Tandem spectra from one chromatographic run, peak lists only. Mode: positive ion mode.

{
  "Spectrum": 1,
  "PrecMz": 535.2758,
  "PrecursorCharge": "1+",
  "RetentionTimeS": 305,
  "mass_to_charge": [103.0881,111.0443,129.0911,130.0961,155.0702,156.0757,173.0808,217.1068,345.1910,433.2069],
  "ab": [13,19,100,9,66,8,49,53,9,15]
}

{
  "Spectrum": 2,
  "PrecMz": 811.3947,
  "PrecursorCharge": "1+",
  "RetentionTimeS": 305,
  "mass_to_charge": [101.0601,111.0456,155.0701,156.0758,173.0808,217.1067,261.1330,317.1589,433.2063,649.3056],
  "ab": [55,14,100,10,25,36,9,11,24,8]
}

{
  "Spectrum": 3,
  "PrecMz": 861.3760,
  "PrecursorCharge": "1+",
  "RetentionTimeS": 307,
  "mass_to_charge": [111.0443,149.0709,155.0701,173.0808,193.0970,217.1068,219.0762,259.1074,365.1702,433.2065],
  "ab": [23,32,100,24,27,32,41,30,31,13]
}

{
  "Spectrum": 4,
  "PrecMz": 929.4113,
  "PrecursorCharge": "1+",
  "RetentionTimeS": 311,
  "mass_to_charge": [83.0496,111.0443,155.0701,156.0734,173.0808,217.1068,219.0761,261.1329,433.2064,649.3058],
  "ab": [6,19,100,9,30,37,42,8,16,7]
}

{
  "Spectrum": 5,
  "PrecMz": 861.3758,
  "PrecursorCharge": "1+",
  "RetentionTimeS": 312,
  "mass_to_charge": [111.0443,149.0709,155.0701,173.0808,193.0970,217.1068,219.0762,259.1074,365.1702,433.2062],
  "ab": [24,39,100,30,31,40,47,35,31,16]
}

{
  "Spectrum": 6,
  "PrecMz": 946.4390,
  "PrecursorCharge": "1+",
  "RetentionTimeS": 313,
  "mass_to_charge": [111.0443,155.0701,156.0735,173.0808,217.1068,219.0762,261.1329,433.2064,649.3059,929.4102],
  "ab": [17,100,8,31,38,44,9,22,10,9]
}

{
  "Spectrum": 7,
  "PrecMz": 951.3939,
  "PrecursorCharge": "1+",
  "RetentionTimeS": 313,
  "mass_to_charge": [155.0722,777.3598,907.4033,908.4238,951.3932],
  "ab": [2,1,2,1,100]
}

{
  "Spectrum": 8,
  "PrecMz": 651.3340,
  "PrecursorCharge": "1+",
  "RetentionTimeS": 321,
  "mass_to_charge": [111.0443,129.0547,155.0701,156.0735,173.0807,174.0841,217.1068,218.1102,633.3110,634.3143],
  "ab": [26,11,100,24,52,11,37,11,25,21]
}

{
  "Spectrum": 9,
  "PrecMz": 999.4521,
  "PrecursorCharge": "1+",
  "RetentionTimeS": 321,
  "mass_to_charge": [111.0443,129.0547,155.0701,173.0808,193.0975,217.1068,259.1075,365.1701,401.1802,433.2050],
  "ab": [45,18,100,51,16,40,35,14,30,13]
}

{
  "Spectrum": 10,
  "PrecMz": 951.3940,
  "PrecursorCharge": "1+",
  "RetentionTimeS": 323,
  "mass_to_charge": [155.0725,777.3569,907.4037,908.4044,951.3933],
  "ab": [1,1,2,1,100]
}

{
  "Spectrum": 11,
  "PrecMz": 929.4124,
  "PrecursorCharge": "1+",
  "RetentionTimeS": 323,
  "mass_to_charge": [111.0442,155.0701,156.0734,173.0807,217.1068,219.0761,261.1328,281.1127,433.2063,649.3058],
  "ab": [19,100,9,30,41,48,9,8,22,9]
}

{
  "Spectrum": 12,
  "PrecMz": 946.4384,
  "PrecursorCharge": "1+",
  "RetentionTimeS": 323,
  "mass_to_charge": [111.0443,155.0701,156.0734,173.0807,217.1068,219.0761,261.1329,281.1127,433.2064,649.3056],
  "ab": [19,100,9,30,42,48,10,10,25,12]
}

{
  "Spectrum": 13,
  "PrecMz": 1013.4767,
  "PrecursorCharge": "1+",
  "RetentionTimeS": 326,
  "mass_to_charge": [111.0443,149.0710,155.0702,173.0807,193.1000,217.1068,231.1125,259.1074,303.1332,361.1167],
  "ab": [22,11,100,24,16,23,12,45,15,15]
}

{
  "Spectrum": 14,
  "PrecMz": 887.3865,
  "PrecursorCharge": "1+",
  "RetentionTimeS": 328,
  "mass_to_charge": [155.0725,887.3875],
  "ab": [1,100]
}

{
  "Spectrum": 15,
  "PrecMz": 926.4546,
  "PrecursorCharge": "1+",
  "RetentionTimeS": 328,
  "mass_to_charge": [83.0497,111.0443,155.0701,156.0734,173.0807,217.1068,389.1801,433.2063,865.4048,866.4087],
  "ab": [5,12,100,9,24,27,6,8,19,11]
}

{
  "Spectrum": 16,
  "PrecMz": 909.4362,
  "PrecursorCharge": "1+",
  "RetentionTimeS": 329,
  "mass_to_charge": [83.0497,111.0443,155.0701,156.0734,173.0807,217.1068,389.1801,433.2063,865.4045,866.4089],
  "ab": [7,16,100,9,25,25,6,9,9,6]
}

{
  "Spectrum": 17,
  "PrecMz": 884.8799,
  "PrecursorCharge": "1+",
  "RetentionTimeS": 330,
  "mass_to_charge": [111.0443,155.0701,156.0734,173.0807,217.1068,251.0798,452.1799,452.6814,453.1827,867.4111],
  "ab": [15,100,31,19,19,10,65,37,13,24]
}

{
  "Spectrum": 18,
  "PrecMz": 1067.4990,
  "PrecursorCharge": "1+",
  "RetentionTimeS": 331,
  "mass_to_charge": [83.0497,111.0456,129.0546,155.0702,156.0736,173.0808,185.0808,217.1068,401.1802,433.2064],
  "ab": [9,31,13,100,9,43,9,37,22,13]
}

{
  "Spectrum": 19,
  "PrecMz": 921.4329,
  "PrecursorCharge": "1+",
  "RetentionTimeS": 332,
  "mass_to_charge": [111.0443,155.0701,156.0759,173.0807,217.1070,389.1804,433.2072,821.3793,865.4062,866.4053],
  "ab": [14,100,9,24,29,5,8,5,18,10]
}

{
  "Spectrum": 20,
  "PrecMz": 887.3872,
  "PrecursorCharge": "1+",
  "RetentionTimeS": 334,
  "mass_to_charge": [887.3874],
  "ab": [100]
}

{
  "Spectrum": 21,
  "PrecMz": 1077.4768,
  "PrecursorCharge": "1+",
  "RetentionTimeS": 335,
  "mass_to_charge": [111.0443,149.0709,155.0701,173.0808,193.0970,217.1069,219.0762,259.1074,365.1701,433.2066],
  "ab": [22,28,100,26,26,31,34,33,21,11]
}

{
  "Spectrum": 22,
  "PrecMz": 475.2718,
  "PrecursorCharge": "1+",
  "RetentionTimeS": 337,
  "mass_to_charge": [108.0685,111.0443,123.0824,123.0933,124.0967,149.0710,155.0702,173.0809,217.1070,271.1438],
  "ab": [5,6,27,100,8,14,22,8,5,8]
}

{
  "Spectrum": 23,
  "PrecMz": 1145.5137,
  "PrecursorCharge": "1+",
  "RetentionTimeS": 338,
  "mass_to_charge": [83.0497,111.0443,155.0702,156.0735,173.0808,217.1069,219.0762,261.1330,389.1800,433.2065],
  "ab": [6,17,100,8,27,33,37,6,7,14]
}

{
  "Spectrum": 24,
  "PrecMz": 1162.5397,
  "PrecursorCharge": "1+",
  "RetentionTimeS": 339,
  "mass_to_charge": [111.0443,155.0702,156.0735,173.0808,217.1069,219.0762,261.1330,389.1803,433.2067,649.3061],
  "ab": [17,100,8,28,34,35,7,7,15,8]
}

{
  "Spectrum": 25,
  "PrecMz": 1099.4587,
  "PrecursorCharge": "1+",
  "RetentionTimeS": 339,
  "mass_to_charge": [111.0456,155.0723,173.0808,217.1067,219.0797,433.2133,925.4265,951.4014,952.4263,1099.4564],
  "ab": [3,17,5,5,4,2,1,2,1,100]
}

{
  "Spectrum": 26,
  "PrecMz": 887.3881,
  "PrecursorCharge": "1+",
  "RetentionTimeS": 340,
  "mass_to_charge": [155.0723,887.3874],
  "ab": [1,100]
}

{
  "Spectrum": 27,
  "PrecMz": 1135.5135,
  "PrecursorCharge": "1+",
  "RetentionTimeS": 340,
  "mass_to_charge": [103.0768,155.0722,473.2048,615.2728,685.3088,689.3148,831.3797,832.3795,1135.5131],
  "ab": [1,1,1,1,1,1,1,1,100]
}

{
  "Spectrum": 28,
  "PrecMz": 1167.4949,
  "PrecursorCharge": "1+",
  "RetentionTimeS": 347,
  "mass_to_charge": [111.0455,155.0702,156.0757,184.0736,473.2083,689.3036,993.4553,1123.5031,1124.4991,1167.4933],
  "ab": [1,2,1,1,1,1,1,2,1,100]
}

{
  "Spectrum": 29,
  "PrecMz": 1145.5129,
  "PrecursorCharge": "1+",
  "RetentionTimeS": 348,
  "mass_to_charge": [83.0496,111.0442,155.0701,156.0734,173.0807,217.1068,219.0761,261.1329,325.1389,433.2063],
  "ab": [7,17,100,8,27,33,37,7,6,12]
}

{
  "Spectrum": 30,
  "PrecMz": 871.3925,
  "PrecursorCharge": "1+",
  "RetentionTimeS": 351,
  "mass_to_charge": [83.0497,103.0757,111.0443,149.0709,155.0701,173.0807,217.1068,219.0762,433.2067,871.3920],
  "ab": [2,3,5,4,19,6,6,2,2,100]
}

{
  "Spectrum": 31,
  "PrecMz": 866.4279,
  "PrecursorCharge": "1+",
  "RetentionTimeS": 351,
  "mass_to_charge": [83.0497,111.0443,129.0546,155.0701,156.0735,173.0807,217.1068,389.1801,433.2063,849.4099],
  "ab": [7,17,7,100,12,32,28,8,8,9]
}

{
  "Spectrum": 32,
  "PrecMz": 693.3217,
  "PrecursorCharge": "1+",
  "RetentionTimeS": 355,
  "mass_to_charge": [83.0497,103.0757,111.0443,129.0547,155.0701,156.0735,173.0807,217.1068,261.1330,693.3318],
  "ab": [6,16,16,6,100,9,26,23,9,8]
}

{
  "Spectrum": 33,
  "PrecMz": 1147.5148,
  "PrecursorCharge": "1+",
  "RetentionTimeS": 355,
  "mass_to_charge": [111.0449,155.0724,156.0759,173.0834,174.0861,217.1072,219.0797,257.0912,434.2140,1147.5139],
  "ab": [2,27,6,6,1,8,5,1,1,100]
}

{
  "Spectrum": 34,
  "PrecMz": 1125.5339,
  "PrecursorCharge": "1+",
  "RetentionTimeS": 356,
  "mass_to_charge": [83.0497,111.0443,129.0547,155.0702,156.0734,173.0807,217.1069,261.1329,389.1802,433.2065],
  "ab": [7,15,5,100,8,23,22,5,6,6]
}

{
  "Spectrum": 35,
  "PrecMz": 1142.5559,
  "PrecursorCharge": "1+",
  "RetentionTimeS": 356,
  "mass_to_charge": [83.0497,111.0443,127.0754,129.0548,155.0702,156.0735,173.0808,217.1068,389.1802,433.2061],
  "ab": [6,15,4,5,100,8,25,24,5,6]
}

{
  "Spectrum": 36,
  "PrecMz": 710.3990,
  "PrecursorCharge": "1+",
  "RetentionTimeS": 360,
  "mass_to_charge": [89.0602,103.0757,147.0471,147.1015,155.0701,173.0808,195.0503,217.1071,221.0657,225.0426],
  "ab": [10,100,8,27,21,7,26,7,8,12]
}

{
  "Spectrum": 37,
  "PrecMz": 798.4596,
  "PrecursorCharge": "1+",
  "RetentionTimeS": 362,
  "mass_to_charge": [89.0602,103.0757,133.0860,147.1035,155.0723,173.0807,219.0798,397.2119,398.2151,429.2691],
  "ab": [29,100,23,34,23,10,14,54,15,12]
}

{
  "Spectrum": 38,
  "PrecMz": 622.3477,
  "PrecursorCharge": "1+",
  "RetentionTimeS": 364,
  "mass_to_charge": [89.0601,103.0757,111.0442,147.0471,147.1014,155.0701,173.0807,195.0502,217.1067,237.0789],
  "ab": [7,100,6,10,28,25,10,13,10,13]
}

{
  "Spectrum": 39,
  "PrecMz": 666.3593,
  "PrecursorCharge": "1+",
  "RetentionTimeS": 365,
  "mass_to_charge": [103.0757,111.0443,147.0471,147.1014,155.0702,156.0735,173.0807,217.1068,649.3057,650.3093],
  "ab": [61,15,8,16,100,9,26,34,41,18]
}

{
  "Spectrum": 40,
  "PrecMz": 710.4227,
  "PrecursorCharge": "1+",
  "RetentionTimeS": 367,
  "mass_to_charge": [89.0602,103.0757,133.0859,147.1015,155.0701,217.1070,219.0761,341.2165,397.2118,398.2151],
  "ab": [43,100,34,38,46,16,20,42,76,24]
}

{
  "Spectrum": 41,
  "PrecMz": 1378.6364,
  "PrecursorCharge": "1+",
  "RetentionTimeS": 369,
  "mass_to_charge": [83.0497,111.0443,155.0702,156.0735,173.0808,217.1069,219.0762,261.1331,389.1803,433.2065],
  "ab": [6,16,100,7,25,31,32,6,6,12]
}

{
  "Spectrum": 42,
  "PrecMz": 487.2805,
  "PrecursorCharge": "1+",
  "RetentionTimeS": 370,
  "mass_to_charge": [123.0806,124.0839,175.0501,193.0607,194.0642,297.1230,315.1334,316.1366,411.2275,412.2306],
  "ab": [100,10,11,60,6,15,32,6,33,12]
}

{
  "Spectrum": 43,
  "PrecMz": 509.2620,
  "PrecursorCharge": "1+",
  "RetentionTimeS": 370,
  "mass_to_charge": [86.0970,89.0601,103.0757,124.9999,155.0704,184.0733,349.1884,393.1781,394.1817,509.2620],
  "ab": [5,2,6,2,3,55,8,18,6,100]
}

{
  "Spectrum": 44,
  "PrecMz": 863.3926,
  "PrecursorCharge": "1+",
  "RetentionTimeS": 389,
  "mass_to_charge": [83.0496,103.0757,111.0443,129.0547,155.0702,156.0735,173.0808,217.1068,389.1800,433.2064],
  "ab": [7,8,17,5,100,11,24,25,6,8]
}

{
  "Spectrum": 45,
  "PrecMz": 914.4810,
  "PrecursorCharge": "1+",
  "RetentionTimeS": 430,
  "mass_to_charge": [89.0602,103.0757,147.1015,155.0701,283.0302,285.0093,297.0457,298.0461,299.0429,301.0407],
  "ab": [8,90,20,15,20,22,100,26,9,6]
}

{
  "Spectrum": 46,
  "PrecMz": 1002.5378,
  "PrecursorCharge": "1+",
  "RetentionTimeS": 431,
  "mass_to_charge": [89.0602,103.0757,147.0470,147.1015,155.0702,283.0302,285.0091,286.0095,297.0457,298.0463],
  "ab": [9,100,7,22,10,21,26,7,87,24]
}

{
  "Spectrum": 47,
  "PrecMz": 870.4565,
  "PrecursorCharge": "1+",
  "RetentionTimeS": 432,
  "mass_to_charge": [89.0602,103.0757,147.1014,155.0701,173.0807,283.0301,285.0092,297.0457,298.0460,299.0424],
  "ab": [9,96,18,23,7,19,20,100,28,8]
}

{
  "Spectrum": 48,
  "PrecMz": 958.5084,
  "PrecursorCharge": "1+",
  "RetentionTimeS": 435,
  "mass_to_charge": [89.0602,103.0757,147.1015,155.0702,283.0302,285.0092,297.0458,298.0464,299.0428,301.0406],
  "ab": [8,100,22,14,22,26,96,27,8,7]
}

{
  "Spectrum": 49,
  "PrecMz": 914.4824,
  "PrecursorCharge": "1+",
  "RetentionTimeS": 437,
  "mass_to_charge": [89.0602,103.0757,147.1014,155.0701,283.0300,284.0303,285.0092,297.0457,298.0462,299.0425],
  "ab": [12,94,21,13,23,6,22,100,26,7]
}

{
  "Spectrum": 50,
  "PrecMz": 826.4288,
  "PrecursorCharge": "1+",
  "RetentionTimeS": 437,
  "mass_to_charge": [89.0601,103.0757,133.0858,147.1014,155.0701,283.0298,285.0092,297.0456,298.0461,299.0426],
  "ab": [12,99,7,18,13,15,17,100,27,8]
}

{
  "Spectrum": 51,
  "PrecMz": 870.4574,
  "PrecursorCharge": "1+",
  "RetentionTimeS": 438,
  "mass_to_charge": [89.0602,103.0757,147.1014,155.0702,173.0809,217.1070,283.0301,285.0094,297.0457,298.0463],
  "ab": [13,82,17,45,13,12,20,20,100,25]
}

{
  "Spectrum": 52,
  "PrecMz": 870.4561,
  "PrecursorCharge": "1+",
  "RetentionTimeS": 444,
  "mass_to_charge": [89.0602,103.0757,147.1014,155.0701,173.0808,217.1066,283.0300,285.0092,297.0456,298.0463],
  "ab": [9,94,21,36,10,9,17,17,100,23]
}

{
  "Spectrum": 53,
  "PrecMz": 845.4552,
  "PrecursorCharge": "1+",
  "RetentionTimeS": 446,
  "mass_to_charge": [89.0613,103.0770,111.0445,133.0879,147.1038,155.0726,217.1069,281.2525,282.2563,845.4528],
  "ab": [4,18,2,3,4,5,2,6,2,100]
}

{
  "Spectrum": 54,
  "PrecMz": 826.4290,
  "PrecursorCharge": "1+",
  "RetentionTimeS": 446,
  "mass_to_charge": [89.0602,103.0757,147.0473,147.1015,155.0701,283.0300,285.0092,297.0457,298.0463,299.0422],
  "ab": [11,100,6,19,11,17,15,91,25,9]
}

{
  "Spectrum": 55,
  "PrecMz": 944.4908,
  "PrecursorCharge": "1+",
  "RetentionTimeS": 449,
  "mass_to_charge": [89.0602,103.0757,111.0443,133.0859,147.1014,155.0701,173.0810,217.1069,299.0613,300.0620],
  "ab": [14,48,10,7,13,52,12,11,100,27]
}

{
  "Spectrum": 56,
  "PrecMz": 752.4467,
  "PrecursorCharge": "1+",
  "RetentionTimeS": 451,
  "mass_to_charge": [89.0602,103.0757,133.0859,147.0471,147.1015,207.0865,221.0838,239.0947,240.0954,752.4459],
  "ab": [12,100,8,10,30,5,6,32,7,10]
}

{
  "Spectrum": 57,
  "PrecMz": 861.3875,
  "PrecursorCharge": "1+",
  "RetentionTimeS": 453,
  "mass_to_charge": [89.0602,103.0757,133.0862,147.0471,147.1014,155.0723,255.2315,302.0652,303.0631,861.3937],
  "ab": [5,32,2,2,6,4,4,3,2,100]
}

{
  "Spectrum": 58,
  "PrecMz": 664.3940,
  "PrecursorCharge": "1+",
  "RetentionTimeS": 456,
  "mass_to_charge": [89.0602,103.0757,104.0790,147.0471,147.1015,207.0866,239.0947,240.0953,251.1125,664.3953],
  "ab": [8,100,6,10,26,6,24,6,5,8]
}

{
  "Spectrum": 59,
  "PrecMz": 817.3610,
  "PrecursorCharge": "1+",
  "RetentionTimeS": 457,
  "mass_to_charge": [89.0602,95.0163,103.0757,133.0858,147.0473,147.1015,155.0701,301.0583,303.0580,817.3666],
  "ab": [4,2,30,2,2,6,5,2,2,100]
}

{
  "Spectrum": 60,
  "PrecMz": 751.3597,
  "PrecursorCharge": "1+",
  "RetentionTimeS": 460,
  "mass_to_charge": [89.0602,103.0757,133.0860,147.1015,239.0948,281.0503,283.0285,299.0614,300.0619,301.0594],
  "ab": [17,61,10,15,14,7,5,100,29,9]
}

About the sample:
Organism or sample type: Homo sapiens
Instrument: Q Exactive
Study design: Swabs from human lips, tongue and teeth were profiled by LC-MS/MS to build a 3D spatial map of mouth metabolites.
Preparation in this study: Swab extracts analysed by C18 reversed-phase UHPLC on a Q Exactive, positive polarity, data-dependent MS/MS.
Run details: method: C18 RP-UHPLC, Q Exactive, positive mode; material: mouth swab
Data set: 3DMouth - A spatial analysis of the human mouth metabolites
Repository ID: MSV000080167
